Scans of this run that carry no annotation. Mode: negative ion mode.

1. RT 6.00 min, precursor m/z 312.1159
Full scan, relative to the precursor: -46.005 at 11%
74.021; 32.9
100.008; 32.9
118.045; 32.9
118.052; 100.0
123.052; 16.5
155.042; 32.9
171.082; 49.4

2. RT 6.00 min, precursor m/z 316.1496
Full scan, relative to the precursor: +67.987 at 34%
74.025; 100.0
78.957; 100.0
88.038; 50.0
89.034; 100.0
96.044; 50.0
98.027; 50.0
102.054; 50.0
112.038; 50.0
118.045; 50.0
128.030; 50.0
132.049; 50.0
143.120; 100.0
146.045; 100.0
151.049; 50.0
152.996; 100.0
153.061; 50.0
153.108; 50.0
168.046; 50.0
171.001; 50.0
171.074; 100.0
187.099; 50.0
223.103; 100.0

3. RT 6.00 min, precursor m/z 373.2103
59.012; 33.3
61.988; 33.3
130.084; 33.3
145.096; 100.0
158.126; 33.3
171.034; 33.3
257.190; 33.3
326.190; 33.3
343.189; 33.3

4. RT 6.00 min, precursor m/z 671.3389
145.097; 50.0
343.194; 50.0
467.049; 25.0
491.998; 25.0
583.255; 25.0
583.282; 25.0
589.082; 25.0
627.300; 100.0
627.338; 25.0
627.366; 25.0
669.209; 25.0

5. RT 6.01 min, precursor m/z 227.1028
59.012; 50.0
102.053; 50.0
111.052; 50.0
128.028; 50.0
128.038; 100.0
155.082; 50.0

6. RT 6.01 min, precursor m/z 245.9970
59.012; 33.3
61.987; 33.3
62.988; 100.0
70.029; 33.3
72.004; 33.3
74.022; 66.7
78.959; 33.3
87.055; 66.7
100.023; 66.7
100.040; 33.3
101.011; 33.3
105.018; 33.3
113.029; 33.3
128.035; 33.3
140.081; 33.3
141.069; 33.3
153.994; 33.3
164.045; 33.3
171.006; 33.3

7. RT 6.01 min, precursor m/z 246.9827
41.994; 50.0
41.998; 100.0
59.013; 100.0
59.017; 50.0
61.982; 50.0
61.989; 100.0
70.026; 50.0
74.026; 100.0
100.020; 50.0
102.024; 50.0
110.045; 50.0
113.068; 50.0
128.032; 50.0
139.038; 50.0

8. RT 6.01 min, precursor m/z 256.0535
59.014; 50.0
61.987; 100.0
74.021; 50.0
114.019; 50.0
171.069; 50.0

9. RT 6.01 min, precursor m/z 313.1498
41.998; 50.0
74.989; 50.0
87.058; 50.0
88.041; 100.0
89.022; 50.0
118.052; 100.0
172.079; 50.0

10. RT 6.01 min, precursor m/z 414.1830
72.993; 33.3
88.039; 66.7
118.049; 33.3
145.063; 33.3
154.058; 33.3
167.082; 33.3
171.070; 66.7
172.064; 66.7
172.088; 66.7
172.116; 33.3
184.063; 33.3
185.057; 33.3
202.081; 66.7
212.134; 33.3
244.165; 33.3
256.123; 66.7
256.132; 66.7
283.173; 33.3
295.135; 33.3
384.179; 100.0
384.201; 66.7
396.186; 66.7

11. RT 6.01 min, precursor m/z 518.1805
89.024; 25.0
119.031; 25.0
135.036; 100.0
167.077; 25.0
347.921; 25.0
402.179; 50.0
403.164; 50.0

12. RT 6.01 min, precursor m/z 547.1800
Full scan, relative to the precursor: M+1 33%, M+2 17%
62.990; 5.6
89.021; 11.1
113.021; 5.6
119.036; 22.2
131.035; 5.6
143.038; 5.6
149.039; 11.1
155.044; 5.6
161.044; 11.1
164.037; 100.0
179.055; 48.4
185.042; 11.1
221.059; 16.7
263.080; 37.2
281.074; 5.6
327.158; 5.6

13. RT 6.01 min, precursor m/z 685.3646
89.021; 50.0
119.027; 50.0
164.039; 100.0
179.049; 100.0
259.095; 50.0
467.055; 50.0
597.172; 50.0
641.203; 50.0
641.359; 50.0
655.352; 50.0
656.277; 50.0
667.302; 50.0

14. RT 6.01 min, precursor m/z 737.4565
259.090; 9.4
632.056; 9.4
655.338; 9.4
685.313; 9.4
685.361; 18.8
686.325; 9.4
693.418; 100.0
694.403; 9.4
694.436; 9.4
737.458; 37.6

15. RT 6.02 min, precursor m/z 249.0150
61.993; 100.0
62.988; 12.9

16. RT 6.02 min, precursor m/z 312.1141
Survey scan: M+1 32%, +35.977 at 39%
74.021; 50.0
74.031; 25.0
100.016; 25.0
100.039; 50.0
118.048; 100.0
144.043; 50.0
164.037; 75.0
171.083; 100.0
186.028; 25.0
192.981; 50.0
193.057; 25.0
276.004; 25.0

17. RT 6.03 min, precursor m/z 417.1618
59.015; 66.7
89.025; 66.7
98.996; 33.3
113.018; 33.3
119.037; 66.7
145.057; 33.3
171.071; 33.3
179.051; 33.3
185.054; 33.3
221.063; 33.3
262.085; 33.3
272.092; 66.7
283.137; 33.3
334.884; 33.3
357.147; 33.3
358.125; 66.7
369.135; 33.3
373.087; 33.3
387.143; 33.3
387.154; 100.0
388.147; 33.3
417.158; 66.7

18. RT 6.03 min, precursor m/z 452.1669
104.041; 50.0
148.052; 50.0
179.051; 50.0
231.081; 100.0
254.083; 50.0
302.107; 50.0
332.107; 50.0
332.130; 100.0
362.128; 50.0
422.141; 50.0

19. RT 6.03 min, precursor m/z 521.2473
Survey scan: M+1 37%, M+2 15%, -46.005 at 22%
74.023; 20.0
89.021; 20.0
119.034; 20.0
131.046; 20.0
142.048; 20.0
243.169; 20.0
256.125; 100.0
300.144; 20.0
302.107; 20.0
303.087; 20.0
357.102; 20.0
358.146; 20.0
452.174; 60.0
477.197; 40.0
477.219; 80.0
477.243; 20.0
521.243; 60.0

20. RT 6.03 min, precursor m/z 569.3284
118.057; 9.6
170.054; 9.6
181.097; 9.6
200.051; 9.6
222.937; 9.6
238.117; 9.6
309.144; 9.6
327.168; 9.6
327.204; 9.6
337.191; 19.2
341.174; 47.9
454.268; 9.6
521.234; 9.6
525.248; 9.6
526.266; 9.6
551.297; 19.2
569.327; 100.0

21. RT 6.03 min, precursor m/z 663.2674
259.093; 8.3
270.146; 8.3
341.187; 16.5
383.218; 8.3
551.320; 8.3
569.320; 16.5
569.334; 8.3
575.199; 8.3
619.235; 33.1
645.248; 8.3
663.276; 100.0

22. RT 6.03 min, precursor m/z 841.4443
259.086; 4.3
472.192; 4.3
619.242; 4.3
663.247; 8.7
663.272; 13.0
797.384; 4.3
841.436; 100.0

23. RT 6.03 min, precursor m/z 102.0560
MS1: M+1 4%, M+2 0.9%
61.989; 100.0

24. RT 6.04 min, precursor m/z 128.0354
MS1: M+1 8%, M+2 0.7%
79.955; 100.0

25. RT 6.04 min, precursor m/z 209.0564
78.966; 100.0

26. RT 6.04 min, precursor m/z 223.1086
58.830; 2.3
59.014; 100.0
80.963; 2.3

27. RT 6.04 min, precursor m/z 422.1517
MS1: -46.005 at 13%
61.989; 3.5
74.022; 3.5
78.958; 10.5
118.049; 10.5
119.050; 3.5
148.021; 3.5
152.988; 3.5
165.031; 3.5
170.999; 17.5
171.017; 3.5
176.003; 3.5
183.080; 3.5
188.935; 3.5
213.030; 3.5
237.109; 3.5
263.096; 3.5
281.067; 3.5
281.110; 100.0
287.986; 3.5
333.058; 3.5

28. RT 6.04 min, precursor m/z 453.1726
118.048; 25.0
153.064; 25.0
153.087; 50.0
154.058; 25.0
179.049; 25.0
191.007; 25.0
194.072; 25.0
215.065; 75.0
250.087; 25.0
281.105; 50.0
283.970; 25.0
333.130; 100.0
364.992; 25.0
422.075; 25.0

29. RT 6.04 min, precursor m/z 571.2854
100.040; 4.1
228.092; 4.1
281.100; 4.1
329.148; 4.1
329.171; 12.3
386.192; 4.1
386.225; 4.1
437.046; 4.1
525.992; 4.1
527.211; 4.1
527.240; 4.1
541.254; 4.1
553.334; 4.1
571.280; 100.0

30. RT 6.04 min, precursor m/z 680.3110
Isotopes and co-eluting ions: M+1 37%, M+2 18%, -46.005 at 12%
315.132; 2.1
333.142; 2.1
388.003; 2.1
398.219; 2.1
556.002; 6.4
571.277; 8.5
571.317; 4.3
572.103; 2.1
572.312; 2.1
593.274; 4.3
618.316; 4.3
637.018; 2.1
650.276; 6.4
650.312; 6.4
662.292; 4.3
680.305; 100.0

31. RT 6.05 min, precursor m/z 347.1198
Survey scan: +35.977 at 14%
59.017; 66.7
71.014; 33.3
73.039; 33.3
74.022; 33.3
97.040; 33.3
113.029; 33.3
115.052; 100.0
116.035; 33.3
135.030; 33.3
145.057; 33.3
145.092; 33.3
154.062; 66.7
182.053; 33.3
184.076; 33.3
201.095; 100.0
213.095; 33.3
216.129; 66.7
216.136; 33.3
230.074; 33.3
231.107; 33.3
255.109; 100.0
287.097; 66.7

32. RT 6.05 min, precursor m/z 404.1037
59.015; 25.0
61.984; 50.0
61.992; 100.0
101.024; 25.0
118.048; 25.0
158.092; 25.0
213.101; 25.0
217.997; 25.0
287.107; 25.0
360.168; 25.0

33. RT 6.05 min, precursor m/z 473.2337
61.988; 3.8
88.039; 3.8
118.049; 3.8
141.015; 3.8
145.062; 11.3
211.112; 3.8
215.106; 3.8
229.129; 27.8
230.119; 3.8
285.989; 3.8
287.133; 3.8
340.150; 3.8
358.189; 3.8
370.202; 3.8
385.213; 3.8
429.168; 3.7
429.200; 100.0
429.885; 3.8
430.205; 7.6
430.217; 3.8
443.213; 3.8
473.237; 37.1

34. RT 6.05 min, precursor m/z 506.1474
61.984; 40.0
61.989; 20.0
89.023; 20.0
113.018; 20.0
118.052; 20.0
119.034; 40.0
145.063; 40.0
164.041; 100.0
179.051; 40.0
194.049; 20.0
211.116; 20.0
229.131; 60.0
286.138; 20.0
303.055; 20.0
303.099; 40.0
400.100; 20.0
429.197; 40.0

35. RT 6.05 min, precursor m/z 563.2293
128.028; 14.7
164.034; 14.7
179.057; 44.2
180.030; 14.7
241.112; 14.7
259.075; 14.7
259.129; 29.5
323.013; 14.7
386.129; 14.7
429.197; 14.7
429.229; 14.7
515.188; 14.7
519.263; 14.7
533.233; 14.7
545.214; 14.7
563.235; 100.0

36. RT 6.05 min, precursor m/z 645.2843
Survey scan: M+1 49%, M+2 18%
259.088; 45.0
557.232; 30.0
557.265; 15.0
563.195; 30.0
601.262; 100.0
601.283; 15.0

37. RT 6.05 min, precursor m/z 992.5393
602.241; 6.7
645.259; 6.7
645.284; 6.7
645.362; 6.7
833.089; 6.7
930.995; 6.7
948.483; 6.7
962.508; 6.7
962.530; 6.7
962.560; 6.7
992.543; 100.0

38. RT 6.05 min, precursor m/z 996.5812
200.043; 7.3
837.024; 7.3
937.158; 7.3
992.468; 7.3
992.499; 14.5
992.535; 21.8
993.482; 7.3
993.522; 7.3
996.572; 100.0

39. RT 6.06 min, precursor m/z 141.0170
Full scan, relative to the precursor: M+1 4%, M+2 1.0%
59.016; 100.0

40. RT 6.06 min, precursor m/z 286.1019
41.996; 4.4
59.013; 4.4
61.989; 8.8
74.022; 59.0
84.047; 8.8
86.027; 4.4
87.054; 4.4
98.020; 4.4
101.073; 4.4
109.039; 13.2
113.075; 4.4
118.054; 51.3
127.046; 48.8
127.086; 4.4
128.036; 13.2
140.029; 4.4
145.060; 100.0
167.042; 4.4
174.993; 4.4
180.025; 4.4

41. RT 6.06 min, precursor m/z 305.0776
42.001; 3.5
59.012; 17.5
61.988; 3.5
62.990; 38.6
74.027; 68.8
100.039; 31.8
118.052; 100.0
127.049; 3.5
128.035; 7.0
140.034; 7.0
141.012; 10.5
145.060; 10.5
149.008; 3.5
164.039; 26.4
186.011; 3.5

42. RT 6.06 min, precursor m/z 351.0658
62.994; 21.4
74.017; 10.7
100.037; 21.4
100.046; 5.3
118.051; 21.4
130.044; 5.3
149.013; 10.7
164.037; 100.0
171.026; 5.3
186.024; 5.3
188.943; 10.7
244.892; 5.3
259.023; 5.3

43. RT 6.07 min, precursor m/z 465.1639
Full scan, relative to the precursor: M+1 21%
46.999; 17.1
78.956; 5.7
98.021; 5.7
113.033; 11.4
118.049; 5.7
145.058; 5.7
148.045; 100.0
196.084; 5.7
198.078; 5.7
201.065; 5.7
228.028; 5.7
243.022; 11.4
245.066; 17.1
303.065; 5.7
316.103; 5.7
324.044; 5.7
328.091; 11.4
345.118; 17.1
346.121; 5.7
403.079; 5.7
446.102; 22.8
465.159; 11.4

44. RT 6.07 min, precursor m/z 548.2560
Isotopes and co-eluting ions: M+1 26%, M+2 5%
187.104; 3.1
265.167; 2.3
267.099; 13.3
284.124; 9.6
301.150; 7.6
311.117; 2.3
328.155; 5.9
341.172; 2.3
345.175; 3.1
367.153; 3.1
384.185; 65.6
385.193; 3.1
414.194; 2.3
428.211; 38.8
429.200; 2.3
447.219; 3.1
458.224; 10.9
486.202; 2.3
504.225; 32.5
530.235; 3.1
531.223; 3.9
548.256; 100.0

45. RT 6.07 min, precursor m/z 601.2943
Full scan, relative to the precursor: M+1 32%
113.024; 1.3
143.117; 1.3
179.059; 1.3
184.076; 1.3
267.090; 4.0
281.110; 2.7
311.131; 4.0
328.163; 2.7
329.154; 2.7
372.189; 2.7
384.182; 15.7
426.161; 2.7
428.220; 8.3
504.225; 8.3
530.239; 2.7
540.228; 2.7
548.259; 26.6
557.262; 41.3
558.267; 4.0
583.302; 2.7
599.406; 2.7
601.286; 100.0

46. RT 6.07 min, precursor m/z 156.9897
58.839; 5.2
59.015; 100.0

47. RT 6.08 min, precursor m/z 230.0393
41.998; 4.2
61.988; 100.0
72.993; 12.5
99.027; 4.2
109.043; 8.3
127.046; 8.3
128.038; 8.3
129.032; 8.3
145.058; 4.2
145.070; 4.2
150.016; 4.2

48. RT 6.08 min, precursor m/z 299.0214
59.015; 100.0
74.025; 33.3
78.956; 66.7
78.962; 33.3
118.049; 100.0
120.975; 33.3
127.049; 33.3
138.975; 33.3
145.055; 33.3
173.019; 66.7
217.004; 66.7
262.989; 33.3

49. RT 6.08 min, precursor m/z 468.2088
107.012; 8.8
126.024; 17.7
138.056; 8.8
184.074; 8.8
194.051; 8.8
211.104; 35.4
224.099; 26.5
226.076; 17.7
226.091; 8.8
256.091; 8.8
266.156; 8.8
281.107; 8.8
303.089; 8.8
323.160; 8.8
339.160; 8.8
381.109; 8.8
394.211; 17.7
438.193; 26.5
438.207; 17.7
439.190; 8.8
450.189; 8.8
468.209; 100.0

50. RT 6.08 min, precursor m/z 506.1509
61.984; 50.0
62.995; 50.0
89.026; 25.0
113.026; 50.0
118.043; 25.0
164.034; 100.0
211.108; 50.0
281.110; 25.0
323.170; 25.0
438.204; 25.0
468.203; 25.0

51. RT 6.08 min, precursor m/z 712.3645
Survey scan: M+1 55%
164.043; 12.3
179.053; 6.2
593.295; 6.2
668.352; 100.0
669.329; 6.2
712.365; 49.0

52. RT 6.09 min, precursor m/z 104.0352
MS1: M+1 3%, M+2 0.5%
74.028; 100.0

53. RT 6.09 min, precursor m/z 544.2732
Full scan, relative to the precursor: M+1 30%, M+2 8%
59.014; 1.7
83.012; 1.7
88.039; 3.4
89.023; 1.7
100.039; 5.2
101.016; 1.7
101.024; 3.4
119.037; 3.4
127.089; 5.2
153.059; 1.7
171.078; 100.0
175.073; 1.7
197.092; 3.4
282.143; 1.7
300.161; 6.9
358.178; 3.4
392.160; 3.4
411.205; 3.4
500.254; 47.2
501.241; 3.4
501.257; 3.4
544.266; 41.6

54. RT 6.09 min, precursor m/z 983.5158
171.080; 4.6
418.169; 4.6
500.244; 18.5
544.217; 4.6
544.276; 23.1
983.507; 100.0

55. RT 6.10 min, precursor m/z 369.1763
74.021; 33.3
87.055; 33.3
107.019; 33.3
113.068; 66.7
114.056; 66.7
131.046; 100.0
145.062; 66.7
171.069; 33.3
175.071; 66.7
188.937; 100.0
191.063; 33.3
221.049; 33.3
281.164; 66.7
325.145; 33.3

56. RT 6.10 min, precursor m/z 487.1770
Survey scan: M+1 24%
59.015; 4.9
71.014; 4.9
74.025; 4.9
85.026; 4.9
88.039; 4.9
89.021; 12.4
100.043; 7.4
101.023; 14.5
104.033; 20.3
113.024; 15.4
119.031; 9.9
127.089; 9.9
131.035; 4.9
131.048; 4.9
143.045; 4.9
145.063; 15.5
161.049; 7.4
171.074; 100.0
179.055; 19.4
263.077; 4.9
382.127; 4.9
392.152; 12.4

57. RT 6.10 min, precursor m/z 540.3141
113.023; 25.0
113.038; 50.0
119.034; 25.0
145.057; 25.0
145.099; 50.0
160.056; 25.0
171.072; 50.0
179.055; 50.0
227.106; 25.0
262.087; 25.0
353.207; 25.0
392.155; 25.0
426.265; 100.0
522.225; 25.0
522.296; 25.0
523.282; 75.0
523.302; 50.0

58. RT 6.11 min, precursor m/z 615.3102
392.152; 3.4
426.268; 3.4
429.209; 6.8
523.266; 3.4
540.274; 3.4
540.313; 10.2
571.280; 55.4
571.317; 3.4
585.252; 3.4
613.357; 6.8
615.304; 100.0

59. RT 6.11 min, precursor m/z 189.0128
59.987; 6.0
61.988; 100.0
74.025; 14.9
82.981; 3.0
104.037; 8.9
141.062; 3.0

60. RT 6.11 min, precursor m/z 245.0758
42.997; 1.1
43.001; 1.1
61.989; 2.2
71.009; 1.1
72.006; 1.1
72.025; 1.1
72.042; 1.1
74.023; 100.0
78.959; 2.2
82.023; 1.1
82.976; 1.1
100.023; 18.6
100.925; 1.1
104.038; 56.2
118.049; 30.6
126.006; 1.1
130.083; 2.2
140.027; 1.1
144.045; 3.4
148.973; 1.1
152.993; 3.4
166.979; 2.2

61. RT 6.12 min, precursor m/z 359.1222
74.022; 13.6
131.048; 13.6
161.055; 9.1
175.061; 4.5
175.073; 4.5
185.052; 4.5
198.066; 4.5
211.069; 4.5
214.194; 4.5
255.060; 4.5
271.209; 9.1
272.092; 100.0
299.061; 4.5
315.194; 9.1

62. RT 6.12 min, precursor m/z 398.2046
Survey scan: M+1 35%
88.041; 50.0
104.033; 25.0
114.015; 25.0
118.046; 25.0
124.039; 25.0
131.044; 25.0
145.055; 25.0
155.040; 25.0
159.067; 25.0
184.103; 50.0
186.116; 25.0
230.108; 25.0
231.984; 25.0
242.112; 50.0
265.158; 25.0
271.209; 25.0
272.087; 75.0
359.115; 25.0
398.208; 100.0

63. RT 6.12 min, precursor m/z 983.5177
171.076; 10.1
197.084; 2.0
392.157; 4.0
414.142; 2.0
418.189; 2.0
862.067; 2.0
939.072; 2.0
980.389; 2.0
980.411; 2.0
980.473; 2.0
983.520; 100.0

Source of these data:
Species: Homo sapiens
MS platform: ABI Sciex 6600 TripleTOF
Material: Cultured cells
Strain: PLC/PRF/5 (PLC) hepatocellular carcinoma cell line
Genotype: wild type
Sample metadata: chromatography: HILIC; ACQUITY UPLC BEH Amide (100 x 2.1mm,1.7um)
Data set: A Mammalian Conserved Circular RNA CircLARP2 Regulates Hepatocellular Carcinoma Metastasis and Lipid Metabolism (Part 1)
